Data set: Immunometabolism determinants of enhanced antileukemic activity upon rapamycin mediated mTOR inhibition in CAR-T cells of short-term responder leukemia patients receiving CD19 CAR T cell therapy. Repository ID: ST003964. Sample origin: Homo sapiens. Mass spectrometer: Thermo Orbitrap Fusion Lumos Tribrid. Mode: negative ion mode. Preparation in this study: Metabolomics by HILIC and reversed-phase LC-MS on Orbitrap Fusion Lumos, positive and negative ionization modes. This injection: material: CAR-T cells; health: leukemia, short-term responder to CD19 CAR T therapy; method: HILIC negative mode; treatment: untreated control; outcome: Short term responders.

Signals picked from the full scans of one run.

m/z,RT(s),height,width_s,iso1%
91.0302,287,4.1e4,19,-
152.0434,287,4.3e4,79,-
325.1664,287,4.2e4,19,-
115.0401,288,4.4e5,14,-
149.9867,288,7.7e4,64,-
148.0404,290,8.0e4,51,-
125.0356,290,4.1e4,12,-
158.9462,291,6.2e4,8,-
149.0244,291,6.2e4,205,-
288.0240,291,5.3e4,96,-
112.9900,296,1.3e5,17,-
140.9863,297,5.6e5,6,-
116.9337,297,1.0e5,30,-
122.0890,297,4.3e4,3,-
88.0149,297,4.2e4,7,-
111.0452,297,4.1e4,12,-
183.0044,298,5.1e4,198,-
398.0341,298,4.1e4,40,-
225.0249,299,1.4e5,26,-
246.9843,299,4.4e4,68,-
121.0507,301,4.0e5,17,-
287.9698,301,5.9e4,5,-
147.0471,302,7.0e4,15,-
182.0751,302,4.7e4,19,-
229.9888,302,4.6e4,15,-
157.0273,302,4.6e4,15,-
112.9895,303,1.3e5,13,-
122.0891,303,4.2e4,5,-
115.0401,305,4.4e5,3,-
112.9896,306,1.2e5,15,-
260.0540,308,4.3e4,32,-
115.0401,309,4.6e5,7,-
158.9458,310,4.3e4,6,-
122.0885,310,4.8e4,9,-
122.0890,310,4.5e4,3,-
774.5460,312,1.5e5,16,43
134.0611,312,1.4e5,30,-
112.9893,312,1.1e5,19,-
287.9698,312,6.4e4,22,-
112.9894,313,1.3e5,17,-
114.9205,313,5.9e4,2,-
88.0150,313,5.0e4,11,-
158.9465,314,5.5e4,20,-
122.0880,314,4.3e4,15,-
120.0569,314,9.6e4,40,-
772.5306,315,6.8e4,14,52
147.0121,318,5.3e4,115,-
122.9704,318,1.0e5,22,-
122.9670,318,4.4e4,14,-
214.1449,318,4.2e4,70,-
750.5449,319,3.8e5,23,45
749.5330,319,1.6e5,24,-
776.5610,319,1.1e5,21,50
153.9816,319,6.3e4,29,-
778.5753,319,6.2e4,19,-
245.0779,320,1.4e5,19,-
158.9470,320,5.0e4,12,-
244.0657,321,6.1e4,18,-
748.5294,322,3.1e5,26,-
122.9706,322,1.2e5,9,-
112.9810,322,7.0e4,10,-
243.0623,323,5.6e5,20,-
279.0390,323,9.2e4,18,-
112.9817,323,5.4e4,2,-
303.0834,323,5.3e4,17,-
115.0401,325,5.3e5,6,-
366.1535,325,4.6e4,15,-
746.5144,325,2.9e5,15,43
95.0251,325,1.4e5,214,-
306.0580,325,6.4e4,17,-
116.9340,327,8.6e4,5,-
81.9531,327,5.3e4,79,-
122.9786,327,2.0e5,6,-
736.5302,327,4.9e4,13,-
112.9894,329,9.6e4,29,-
88.0146,329,4.1e4,5,-
723.5177,330,3.1e5,16,-
122.9708,330,1.0e5,13,-
127.0512,330,6.7e4,53,-
124.9799,331,1.5e5,112,-
116.9340,333,8.4e4,5,-
122.0892,333,7.2e4,14,-
122.0881,333,6.1e4,14,-
158.9468,333,4.3e4,20,-
124.0882,334,8.4e4,34,-
290.0369,335,1.8e5,30,-
122.9708,335,1.2e5,17,-
752.5592,335,1.1e5,40,-
114.9206,336,4.6e4,24,-
123.0873,337,5.0e5,37,-
121.0778,337,2.2e5,45,-
122.0886,337,7.5e4,17,-
351.0646,337,7.1e4,30,-
123.9791,338,3.8e5,129,-
223.1340,338,4.5e4,258,-
92.0255,339,1.3e5,23,-
136.0283,339,5.6e4,24,-
116.9338,340,8.1e4,9,-
217.0343,340,4.8e4,19,-
122.9800,341,1.8e5,18,-
132.9294,341,4.9e4,91,-
112.9820,341,4.7e4,7,-
753.5638,342,4.9e4,34,-
115.0401,343,4.7e5,4,-
142.9821,343,4.9e4,85,-
96.9766,344,6.0e4,114,-
122.9708,345,9.9e4,5,-
123.9751,345,1.4e5,118,-
144.0302,347,1.2e5,85,-
288.0239,347,4.6e4,41,-
792.5558,349,5.3e4,11,-
776.5823,349,5.0e4,14,-
122.9801,349,1.5e5,41,-
158.9463,349,4.5e4,3,-
724.5297,350,2.0e5,20,-
726.5439,350,6.6e4,16,-
788.5260,351,4.4e4,17,-
287.9793,352,2.5e5,104,-
122.9790,353,1.9e5,45,-
790.5612,353,1.6e5,16,43
200.0023,353,9.3e4,32,-
764.5254,353,1.7e5,15,-
725.5335,353,8.2e4,17,-
158.9462,353,4.5e4,5,-
122.9810,354,1.3e5,39,-
123.0199,354,4.7e4,113,-
794.5745,354,5.4e4,16,-
299.1866,354,4.3e4,9,-
114.9206,356,4.6e4,3,-
116.9338,356,8.9e4,14,-
115.0764,357,5.1e4,266,-
72.0091,358,5.2e4,101,-
700.5300,359,1.7e5,19,47
792.5757,359,1.5e5,13,41
765.5287,359,7.7e4,15,-
74.9908,359,4.4e4,147,-
226.0124,360,6.3e4,47,-
298.0471,360,4.5e4,61,-
225.1496,360,4.4e4,12,-
698.5146,361,5.6e4,14,-
213.1133,361,4.6e4,237,-
291.9349,362,4.8e4,174,-
762.5096,363,6.4e4,15,-
122.9823,364,9.3e4,9,-
158.9467,364,5.2e4,34,-
112.9892,365,1.3e5,22,-
165.0768,365,2.8e5,18,-
205.0288,367,8.0e4,55,-
152.0023,368,8.4e4,40,-
738.5099,369,1.3e5,15,52
112.9901,369,1.1e5,27,-
116.9338,369,1.0e5,18,-
768.5532,369,1.2e5,31,51
750.5683,369,4.9e4,9,-
130.0590,369,4.1e4,18,-
193.1598,370,6.4e4,232,-
158.9422,370,4.8e4,5,-
179.9973,371,3.2e5,37,-
764.5472,371,1.2e5,13,-
122.9705,371,8.4e4,26,-
158.9457,371,5.0e4,5,-
765.5503,373,5.9e4,11,-
238.9129,373,6.2e4,69,-
329.1524,375,4.4e4,87,-
112.9896,375,1.2e5,18,-
96.0091,375,4.7e4,205,-
257.2393,376,4.8e4,152,-
112.9894,377,1.1e5,12,-
288.0095,377,9.4e4,29,-
201.1132,378,1.0e5,89,-
405.2681,380,5.1e4,93,-
297.2799,380,4.9e4,206,-
299.1865,380,4.2e4,81,-
702.5451,381,4.7e4,17,-
217.0119,381,4.3e4,107,-
744.5555,382,2.5e5,19,-
745.5593,383,1.1e5,19,-
278.1848,383,4.9e4,85,-
116.9339,384,9.5e4,14,-
742.5406,384,4.1e5,20,45
260.9967,384,4.9e4,321,-
474.9645,385,1.1e5,320,-
740.5250,385,9.4e4,20,53
112.9809,390,7.2e4,12,-
116.9237,390,4.4e4,4,-
251.0786,391,5.7e4,21,-
167.0378,391,4.5e4,152,-
100.9259,391,4.3e4,86,-
316.8903,392,4.5e4,89,-
112.9914,393,8.9e4,32,-
112.0041,394,4.5e4,29,-
112.9892,395,1.4e5,40,-
295.0854,395,4.5e4,108,-
213.1860,395,4.3e4,131,-
111.0452,395,4.2e4,145,-
122.9804,396,7.7e4,20,-
171.9864,396,6.7e4,35,-
158.9467,396,4.9e4,11,-
136.8917,396,4.5e4,65,-
265.0566,397,1.8e5,45,-
130.9312,397,1.7e5,4,-
169.0118,397,1.4e5,49,-
134.8947,397,1.3e5,66,-
163.9415,397,7.2e4,5,-
132.9294,397,7.2e4,13,-
91.0302,397,4.2e4,12,-
255.9681,397,2.3e5,40,-
285.8879,397,7.6e4,49,-
717.5283,398,9.7e4,19,-
212.0023,398,8.6e4,30,-
197.0068,398,5.2e4,19,-
204.9731,398,4.2e4,28,-
716.5249,399,2.3e5,19,-
714.5095,400,7.4e4,18,-
103.0401,401,3.3e5,50,-
170.9969,401,4.3e4,26,-
187.1340,401,4.3e4,66,-
315.0754,402,4.4e4,172,-
215.0020,403,1.6e5,35,-
207.9533,403,6.6e4,64,-
182.9961,403,4.5e4,8,-
270.2156,403,4.2e4,63,-
237.1088,404,1.1e5,244,-
116.9337,404,1.1e5,4,-
242.1035,405,7.2e4,105,-
144.0666,405,4.9e4,109,-
209.1547,405,4.4e4,260,-
88.0150,406,5.4e4,93,-
243.1796,406,4.7e4,96,-
337.3114,406,4.7e4,186,-
305.2157,406,6.6e4,79,-
112.0405,406,5.0e4,244,-
224.0929,406,4.1e4,71,-
341.1963,406,4.1e4,58,-
288.0095,407,6.4e4,20,-
242.9948,407,6.0e4,85,-
341.2698,407,5.9e4,48,-
688.4939,408,4.6e4,16,-
114.9206,409,4.9e4,60,-
128.0353,409,4.8e4,117,-
129.0557,410,3.9e5,83,8
254.9611,411,4.9e4,42,-
341.1794,411,5.5e4,77,-
209.0455,412,2.2e5,31,-
126.0560,412,4.5e4,231,-
119.9470,412,9.2e4,89,-
256.9611,413,8.3e4,60,-
139.0149,413,6.8e4,114,-
216.8537,414,4.6e4,73,-
126.9050,414,4.6e4,94,-
201.9061,414,4.8e4,91,-
378.1537,414,4.2e4,54,-
327.1805,416,1.1e5,90,-
261.0745,416,6.8e4,104,-
143.0462,416,5.6e4,64,-
133.0506,416,5.6e4,110,-
305.9869,416,5.5e4,84,-
229.1083,416,5.1e4,86,-
300.9683,416,4.1e4,50,-
159.8868,416,4.1e4,80,-
120.0204,417,5.7e4,129,-
143.9914,417,1.1e5,115,-
122.9809,417,4.5e4,17,-
327.1637,417,4.4e4,79,-
162.0421,417,4.3e4,36,-
325.1663,418,5.1e4,114,-
351.2205,418,4.8e4,130,-
94.9950,418,4.4e4,209,-
207.0121,418,4.4e4,27,-
471.2240,418,4.2e4,38,-
99.0088,418,5.4e5,78,-
241.9964,418,1.4e5,109,-
221.0307,418,9.2e4,121,-
329.2335,418,4.1e4,23,-
341.9662,419,1.1e5,121,-
217.1082,419,4.3e4,59,-
375.1792,419,9.7e4,56,-
197.0932,419,6.4e4,102,-
95.0139,419,5.2e4,75,-
345.9999,419,4.4e4,54,-
213.0170,420,2.8e5,76,-
180.0417,420,5.5e4,111,-
271.1915,420,4.5e4,76,-
125.0356,420,4.1e4,86,-
116.9340,420,1.2e5,15,-
173.0455,420,6.8e4,320,-
111.0313,420,5.0e4,96,-
129.0193,421,3.3e5,81,-
116.9725,421,7.2e4,52,-
249.1860,421,4.9e4,232,-
171.0775,422,1.4e5,129,-
154.0986,422,1.3e5,304,-
365.2675,422,1.2e5,70,-
268.1303,422,8.3e4,98,-
295.1819,422,7.5e4,74,-
214.8327,422,5.6e4,42,62
317.1607,422,4.6e4,128,-
158.0823,422,4.6e4,34,-
172.0979,422,4.5e4,78,-
281.0144,422,4.3e4,61,-
109.0408,422,1.6e5,52,-
337.2364,422,8.5e4,53,-
265.0749,423,2.4e5,116,-
116.9341,423,1.2e5,2,-
212.8347,423,4.8e4,63,-
247.8430,423,4.6e4,38,-
157.0619,423,4.9e5,30,-
225.0076,424,4.2e4,81,-
177.0405,424,3.8e5,71,-
285.9790,424,1.1e5,57,-
485.0004,425,6.5e4,70,-
255.0875,425,4.5e4,59,-
277.1446,425,4.2e4,58,-
180.0379,425,4.1e4,49,-
114.9363,425,2.9e5,141,-
267.0905,425,1.7e5,221,-
762.5867,425,7.4e4,20,-
223.0823,425,5.2e4,21,-
146.9084,425,4.9e4,12,-
116.9343,426,1.4e5,7,-
111.0088,426,8.8e4,78,-
110.0248,426,8.6e4,153,-
105.0194,426,4.3e4,39,-
97.0295,427,7.9e4,70,-
121.0139,427,5.7e4,105,-
295.1299,427,4.6e4,42,-
158.0652,427,4.5e4,23,-
120.0166,429,7.2e4,106,-
213.0768,429,4.7e4,120,-
114.9205,429,4.1e4,17,-
237.0617,429,8.5e4,61,-
761.5831,430,1.6e5,96,-
245.1031,430,6.4e4,174,-
159.0299,431,4.8e5,73,-
156.9909,431,1.1e5,113,-
288.0096,431,5.2e4,7,-
71.0138,432,9.1e4,83,-
236.0779,433,5.1e4,64,-
582.3787,433,4.8e4,32,-
160.9375,435,5.2e4,30,-
241.9733,435,4.5e4,26,-
160.0332,435,4.1e4,51,-
118.9182,436,4.7e4,51,-
116.9344,437,1.4e5,17,-
235.9735,437,4.7e4,35,-
232.9755,437,8.7e4,36,-
267.9343,438,7.1e4,29,-
175.9812,438,4.9e4,52,-
223.9543,439,2.3e5,23,-
225.9512,440,1.4e5,26,22
399.8892,440,4.1e4,29,-
291.9887,440,5.5e5,29,10
278.9333,440,9.0e4,21,-
291.0334,440,8.5e4,39,-
280.9322,441,5.5e4,25,-
242.9665,441,4.3e5,27,18
201.0255,441,2.6e5,33,-
217.9604,441,9.3e4,25,-
226.9785,441,4.7e4,57,-
241.9681,441,4.6e4,37,-
192.9586,442,6.1e4,48,-
218.9220,442,5.0e4,25,-
243.9441,442,4.6e4,20,-
203.0231,442,4.3e4,23,-
327.9557,442,4.3e4,20,-
276.9364,442,1.3e5,27,-
220.9960,443,4.3e4,38,-
218.0064,444,1.3e5,43,-
222.8742,444,6.5e4,28,-
219.9776,444,1.5e5,42,-
239.9702,444,1.1e5,36,-
231.9786,444,6.8e4,33,-
236.9713,445,3.9e5,32,7
199.8499,445,1.8e5,40,-
240.0362,445,1.5e5,59,-
202.0264,446,6.7e4,19,-
224.8712,446,5.1e4,33,-
201.8478,447,8.7e4,37,-
161.9136,447,1.3e5,98,-
124.9840,447,1.1e5,50,-
276.0660,448,1.4e5,19,-
195.8552,448,3.0e5,40,-
290.1398,449,4.1e4,32,-
197.8522,450,3.5e5,40,7
243.8993,450,2.2e5,35,-
299.0062,450,5.3e4,51,-
146.9660,451,4.8e5,56,-
168.8362,451,1.6e5,44,-
116.9344,451,1.0e5,6,-
209.9490,452,5.8e4,33,-
245.8948,453,9.7e4,35,-
174.8286,453,6.6e4,41,-
292.0609,454,8.7e4,120,-
170.8332,454,2.6e5,44,-
216.8804,454,5.4e4,41,-
116.9343,455,9.3e4,2,-
96.9601,455,4.7e4,44,-
497.1678,456,4.9e4,49,-
288.0096,456,4.2e4,22,-
158.0401,457,1.2e5,11,-
